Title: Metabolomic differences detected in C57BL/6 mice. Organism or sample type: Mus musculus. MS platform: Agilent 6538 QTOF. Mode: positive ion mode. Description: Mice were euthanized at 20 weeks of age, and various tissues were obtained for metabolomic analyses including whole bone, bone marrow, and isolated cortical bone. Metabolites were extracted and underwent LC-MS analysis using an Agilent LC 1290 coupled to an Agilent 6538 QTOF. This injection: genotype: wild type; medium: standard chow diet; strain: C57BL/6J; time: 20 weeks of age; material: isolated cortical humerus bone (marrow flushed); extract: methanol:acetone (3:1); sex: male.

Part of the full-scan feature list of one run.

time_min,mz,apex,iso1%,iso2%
0.30,106.062,2.6e3,-,-
0.30,274.058,2.4e3,-,-
0.30,282.271,1.7e3,-,-
0.30,906.812,1.6e3,-,-
0.30,363.069,1.2e3,-,-
0.33,111.088,4.2e3,-,-
0.33,120.078,1.7e3,-,-
0.33,267.090,1.3e3,-,-
0.33,447.894,1.2e3,-,-
0.33,297.164,1.2e3,-,-
0.33,296.002,1.2e3,-,-
0.35,131.959,3.7e3,-,-
0.35,243.936,2.8e3,-,-
0.35,303.135,1.4e3,-,-
0.35,296.990,1.2e3,-,-
0.37,268.958,3.2e3,-,-
0.37,160.031,3.0e3,-,-
0.39,362.917,6.0e3,-,-
0.39,256.957,3.4e3,-,-
0.39,216.918,2.3e3,-,-
0.39,146.978,1.9e3,-,-
0.39,152.115,1.5e3,-,-
0.39,259.108,1.4e3,-,-
0.39,583.873,1.2e3,-,-
0.42,702.850,3.0e3,-,-
0.42,770.841,2.7e3,-,-
0.42,104.958,2.0e3,-,-
0.42,165.009,2.0e3,-,-
0.42,315.187,1.7e3,-,-
0.42,311.002,1.5e3,-,-
0.42,338.958,1.4e3,-,-
0.42,387.229,1.2e3,-,-
0.44,121.086,5.0e3,-,-
0.44,305.154,4.8e3,-,-
0.44,270.969,4.2e3,-,-
0.44,634.865,3.5e3,17,-
0.44,126.969,2.1e3,-,-
0.44,106.955,1.6e3,-,-
0.46,214.136,5.6e3,-,-
0.46,107.965,5.0e3,-,-
0.46,227.158,2.0e3,-,-
0.46,349.176,1.9e3,-,-
0.46,213.007,1.8e3,-,-
0.46,158.013,1.5e3,-,-
0.46,333.150,1.3e3,-,-
0.46,242.922,1.2e3,-,-
0.46,296.091,1.2e3,-,-
0.49,184.977,7.2e3,-,-
0.49,217.097,6.0e3,-,-
0.49,118.120,3.9e3,-,-
0.49,431.060,2.1e3,32,-
0.49,366.950,1.7e3,-,-
0.49,213.139,1.5e3,-,-
0.49,323.039,1.3e3,-,-
0.51,176.062,5.7e3,-,-
0.51,291.116,2.5e3,-,-
0.51,147.087,1.5e3,-,-
0.51,219.054,1.3e3,-,-
0.53,270.975,3.9e3,-,-
0.53,188.026,3.3e3,-,-
0.53,107.070,2.7e3,-,-
0.53,203.061,2.2e3,-,-
0.53,158.018,1.4e3,-,-
0.53,174.010,1.2e3,-,-
0.55,245.095,2.2e3,-,-
0.55,274.064,2.0e3,-,-
0.55,317.116,1.3e3,-,-
0.55,179.862,1.2e3,-,-
0.58,198.993,1.8e3,-,-
0.58,252.965,1.7e3,-,-
0.58,320.949,1.5e3,-,-
0.58,399.298,1.2e3,-,-
0.58,277.095,1.1e3,-,-
0.60,298.965,4.3e3,-,-
0.60,305.148,3.9e3,-,-
0.60,189.044,1.7e3,-,-
0.60,389.243,1.7e3,-,-
0.60,337.097,1.6e3,-,-
0.60,340.028,1.2e3,-,-
0.60,838.834,1.2e3,-,-
0.62,319.145,3.4e3,-,-
0.62,204.058,2.5e3,-,-
0.62,191.024,2.0e3,-,-
0.62,515.882,1.3e3,-,-
0.64,144.977,4.2e3,-,-
0.64,130.155,3.8e3,-,-
0.64,355.141,1.8e3,-,-
0.64,177.010,1.8e3,-,-
0.64,262.129,1.2e3,-,-
0.67,267.113,1.7e3,-,-
0.67,486.371,1.6e3,-,-
0.67,369.258,1.4e3,-,-
0.69,233.072,3.1e3,-,-
0.69,190.039,2.4e3,-,-
0.69,437.183,1.6e3,-,-
0.69,550.620,1.4e3,-,-
0.69,130.962,1.3e3,-,-
0.69,323.152,1.3e3,-,-
0.69,241.039,1.2e3,-,-
0.69,296.990,1.2e3,-,-
0.71,295.087,6.4e3,-,-
0.71,198.121,2.4e3,-,-
0.71,198.988,1.2e3,-,-
0.74,289.119,2.4e3,-,-
0.74,366.956,1.8e3,-,-
0.74,109.081,1.6e3,-,-
0.74,273.160,1.2e3,-,-
0.74,282.271,1.1e3,-,-
0.76,113.105,1.5e3,-,-
0.76,104.104,1.2e3,-,-
0.78,268.257,1.6e3,-,-
0.80,192.155,1.7e3,-,-
0.83,497.409,2.8e3,-,-
0.83,764.568,2.7e3,-,-
0.85,425.281,7.9e3,-,-
0.85,604.352,5.4e3,-,-
0.85,541.437,3.1e3,-,-
0.85,383.065,1.9e3,-,-
0.87,317.203,7.4e3,-,-
0.87,679.427,4.6e3,-,-
0.87,686.434,4.2e3,-,-
0.87,629.488,3.0e3,-,-
0.87,585.462,2.1e3,-,-
0.87,288.156,1.7e3,-,-
0.89,357.195,5.9e3,-,-
0.89,341.203,5.0e3,-,-
0.89,389.223,4.1e3,-,-
0.89,387.242,3.6e3,-,-
0.89,263.121,2.4e3,-,-
0.89,572.408,1.9e3,-,-
0.89,570.247,1.7e3,-,-
0.89,137.102,1.4e3,-,-
0.89,140.140,1.1e3,-,-
0.92,333.328,7.5e3,-,-
0.94,179.140,6.6e3,-,-
0.98,586.439,7.9e3,-,-
1.01,277.210,8.0e3,-,-
1.01,839.552,8.0e3,-,-
1.01,315.174,7.5e3,-,-
1.01,105.068,7.5e3,-,-
1.01,617.452,7.2e3,-,-
1.01,813.405,7.1e3,-,-
1.01,909.345,7.1e3,-,-
1.01,699.406,7.0e3,-,-
1.01,484.379,6.9e3,-,-
1.01,674.495,6.6e3,-,-
1.01,718.518,6.5e3,-,-
1.01,170.114,6.4e3,-,-
1.01,212.140,6.2e3,-,-
1.01,408.362,6.1e3,-,-
1.01,883.578,5.8e3,-,-
1.01,730.557,5.8e3,-,-
1.01,269.209,5.8e3,-,-
1.01,387.188,5.7e3,-,-
1.01,403.227,5.6e3,-,-
1.01,384.305,5.4e3,-,-
1.01,271.147,5.3e3,-,-
1.01,164.139,5.1e3,-,-
1.01,790.576,4.2e3,-,-
1.03,690.504,7.5e3,-,-
1.03,477.294,7.4e3,-,-
1.03,734.529,7.2e3,-,-
1.03,716.543,6.9e3,-,-
1.03,746.548,6.3e3,-,-
1.03,128.140,6.0e3,-,-
1.03,242.136,5.9e3,-,-
1.03,176.141,4.9e3,-,-
1.05,301.122,7.1e3,-,-
1.05,778.556,5.1e3,-,-
1.05,106.062,4.6e3,-,-
1.05,705.508,4.0e3,-,-
1.08,305.130,5.3e3,-,-
1.08,156.996,4.1e3,-,-
1.10,368.223,3.8e3,-,-
1.10,253.059,2.1e3,-,-
1.12,399.207,4.3e3,-,-
1.14,340.227,7.6e3,-,-
1.14,264.075,4.2e3,-,-
1.14,703.237,3.9e3,-,-
1.14,168.097,3.1e3,-,-
1.17,354.244,5.0e3,-,-
1.17,469.387,3.0e3,-,-
1.19,787.450,5.5e3,48,-
1.19,384.251,4.1e3,-,-
1.19,209.036,3.6e3,-,-
1.21,324.197,2.1e3,-,-
1.23,606.217,5.8e3,-,-
1.23,157.136,2.5e3,-,-
1.26,417.216,5.2e3,-,-
1.26,502.276,3.3e3,-,-
1.26,375.210,3.1e3,-,-
1.26,378.227,3.1e3,-,-
1.26,631.295,2.7e3,-,-
1.26,176.150,2.4e3,-,-
1.28,536.278,5.4e3,-,-
1.28,704.511,5.2e3,-,-
1.28,557.439,4.5e3,-,-
1.28,774.582,4.2e3,-,-
1.28,463.274,4.2e3,-,-
1.28,375.203,3.2e3,-,-
1.28,580.365,2.6e3,-,-
1.30,259.108,5.7e3,-,-
1.30,852.591,5.0e3,-,-
1.30,232.149,4.4e3,-,-
1.30,288.150,3.5e3,-,-
1.30,469.176,3.2e3,-,-
1.30,546.303,3.2e3,-,-
1.30,458.250,3.2e3,-,-
1.30,599.480,3.2e3,-,-
1.30,302.191,3.1e3,-,-
1.30,282.183,3.0e3,-,-
1.30,246.163,3.0e3,-,-
1.30,485.168,2.9e3,-,-
1.30,818.611,2.9e3,-,-
1.30,433.215,2.9e3,-,-
1.30,762.549,2.6e3,-,-
1.30,391.201,2.6e3,-,-
1.30,761.570,2.5e3,-,-
1.30,300.175,2.4e3,-,-
1.30,154.082,2.1e3,-,-
1.30,479.203,1.9e3,-,-
1.33,811.552,6.6e3,34,-
1.33,310.218,5.5e3,-,-
1.33,544.394,5.5e3,-,-
1.33,646.467,4.1e3,-,-
1.33,528.262,3.8e3,-,-
1.33,656.525,3.7e3,-,-
1.33,206.035,3.5e3,-,-
1.33,655.376,3.4e3,-,-
1.33,343.210,3.4e3,-,-
1.33,926.594,3.2e3,-,-
1.33,831.477,3.1e3,-,-
1.33,409.213,3.1e3,-,-
1.33,235.115,2.2e3,-,-
1.33,731.563,2.1e3,-,-
1.35,735.321,6.3e3,-,-
1.35,114.088,6.1e3,-,-
1.35,113.031,4.0e3,-,-
1.35,675.326,3.9e3,-,-
1.35,139.100,3.6e3,-,-
1.35,238.138,3.4e3,-,-
1.35,818.601,3.4e3,-,-
1.35,700.547,3.1e3,-,-
1.35,315.137,2.4e3,-,-
1.37,686.534,7.1e3,44,-
1.37,673.520,4.1e3,-,-
1.37,210.109,3.5e3,-,-
1.37,230.034,3.5e3,-,-
1.37,802.610,3.3e3,-,-
1.37,110.056,2.9e3,-,-
1.37,573.432,2.9e3,-,-
1.37,299.218,2.7e3,-,-
1.37,436.086,2.6e3,-,-
1.37,532.130,2.3e3,-,-
1.39,776.568,6.8e3,53,-
1.39,253.158,5.6e3,-,-
1.39,372.252,4.4e3,-,-
1.39,680.469,4.2e3,-,-
1.39,220.090,3.9e3,-,-
1.39,162.012,3.6e3,-,-
1.39,260.122,3.3e3,-,-
1.39,536.334,2.6e3,-,-
1.39,491.307,2.5e3,-,-
1.39,307.108,2.1e3,-,-
1.39,355.194,1.8e3,-,-
1.42,297.086,6.7e3,-,-
1.42,328.230,5.9e3,-,-
1.42,699.397,5.9e3,-,-
1.42,719.348,4.7e3,-,-
1.42,658.496,4.2e3,-,-
1.42,549.356,3.6e3,-,-
1.42,329.150,3.6e3,-,-
1.42,135.118,2.7e3,-,-
1.42,399.214,2.1e3,-,-
1.44,630.343,4.3e3,-,-
1.44,229.101,3.7e3,-,-
1.44,458.071,3.6e3,-,-
1.44,748.526,3.3e3,-,-
1.44,624.394,2.8e3,-,-
1.44,805.381,2.0e3,-,-
1.44,295.147,2.0e3,-,-
1.46,341.113,7.4e3,-,-
1.46,616.450,7.1e3,-,-
1.46,401.051,5.4e3,-,-
1.46,403.024,4.1e3,-,-
1.46,348.163,3.4e3,-,-
1.46,226.100,3.2e3,-,-
1.46,288.062,2.8e3,-,-
1.48,854.570,7.6e3,51,-
1.48,325.030,5.1e3,-,-
1.48,651.420,4.9e3,44,-
1.48,364.164,3.7e3,-,-
1.48,691.454,3.2e3,-,-
1.48,587.273,2.5e3,-,-
1.48,927.629,2.4e3,-,-
1.48,539.092,2.0e3,-,-
1.48,576.033,1.8e3,-,-
1.48,355.226,1.7e3,-,-
1.48,195.992,1.7e3,-,-
1.51,743.425,7.2e3,41,33
1.51,741.464,3.1e3,-,-
1.51,297.188,2.9e3,-,-
1.51,513.058,2.7e3,-,-
1.51,530.391,2.7e3,-,-
1.51,423.032,1.9e3,-,-
1.53,469.056,6.5e3,25,-
1.53,284.179,5.4e3,-,-
1.53,387.235,3.5e3,-,-
1.53,740.517,3.3e3,-,-
1.53,820.592,3.1e3,59,-
1.53,530.383,2.6e3,-,-
1.53,508.045,2.5e3,-,-
1.53,875.504,2.0e3,-,-
1.53,803.063,1.8e3,-,-
1.53,618.446,1.5e3,-,-
1.53,177.010,1.5e3,-,-
1.55,535.336,6.8e3,43,-
1.55,593.382,5.2e3,35,-
1.55,240.176,4.7e3,-,-
1.55,477.294,3.8e3,-,-
1.55,849.405,3.5e3,47,-
1.55,110.093,2.9e3,-,-
1.55,749.535,2.2e3,-,-
1.55,177.107,2.2e3,-,-
1.55,868.712,2.0e3,-,-
1.55,853.587,1.7e3,-,-
1.55,699.415,1.7e3,-,-
1.55,557.283,1.5e3,-,-
1.55,581.069,1.4e3,-,-
1.58,763.376,3.0e3,-,-
1.58,113.105,2.0e3,-,-
1.58,358.235,1.8e3,-,-
1.58,426.013,1.4e3,-,-
1.58,378.214,1.4e3,-,-
1.60,845.632,4.7e3,-,-
1.60,812.543,2.0e3,-,-
1.60,220.106,1.9e3,-,-
1.62,532.323,7.0e3,-,-
1.62,357.025,6.8e3,-,-
1.62,785.490,3.6e3,-,-
1.62,776.441,3.3e3,-,-
1.62,309.985,2.9e3,-,-
1.62,784.545,2.3e3,-,-
1.62,505.172,2.0e3,-,-
1.62,605.011,1.7e3,-,-
1.62,567.253,1.7e3,-,-
1.62,194.161,1.7e3,-,-
1.62,696.447,1.6e3,-,-
1.64,787.450,5.7e3,45,30
1.64,792.553,2.2e3,-,-
1.64,450.282,2.0e3,-,-
1.64,624.385,1.9e3,-,-
1.67,521.323,5.8e3,31,-
1.67,291.050,5.7e3,-,-
1.67,808.562,4.5e3,-,-
1.67,768.525,4.4e3,-,-
1.67,820.583,3.1e3,-,-
1.67,533.334,2.6e3,-,-
1.67,284.290,2.4e3,-,-
1.67,792.562,2.1e3,-,-
1.67,370.241,1.9e3,-,-
1.67,793.562,1.8e3,-,-
1.67,505.297,1.8e3,-,-
1.67,365.166,1.5e3,-,-
1.69,893.433,5.9e3,42,-
1.69,732.542,5.8e3,-,-
1.69,579.360,5.0e3,-,-
1.69,926.626,3.9e3,-,-
1.69,492.997,2.9e3,-,-
1.69,961.422,2.4e3,-,-
1.69,241.996,2.1e3,-,-
1.69,743.444,1.8e3,-,-
1.71,637.409,4.8e3,42,-
1.71,695.447,4.6e3,-,-
1.71,751.507,3.2e3,-,-
1.71,551.338,2.2e3,-,-
1.71,290.161,1.6e3,-,-
1.71,111.088,1.3e3,-,-
1.73,425.009,7.5e3,-,-
1.73,458.287,5.4e3,33,-
1.73,637.400,4.9e3,41,-
1.73,359.038,1.5e3,-,-
1.76,905.513,4.8e3,46,28
1.76,184.977,3.7e3,-,-
1.76,510.250,3.6e3,-,-
1.76,898.595,3.0e3,66,-
1.76,389.243,2.1e3,-,-
1.76,162.996,2.1e3,-,-
1.76,158.149,1.5e3,-,-
1.78,265.065,2.8e3,-,-
1.78,829.523,2.8e3,58,-
1.78,402.264,2.0e3,-,-
1.78,928.621,1.8e3,-,-
1.78,721.570,1.7e3,-,-
1.78,601.312,1.6e3,-,-
1.78,406.256,1.3e3,-,-
1.80,504.297,3.7e3,-,-
1.80,126.973,1.8e3,-,-
1.80,560.983,1.8e3,-,-
1.80,957.525,1.6e3,-,-
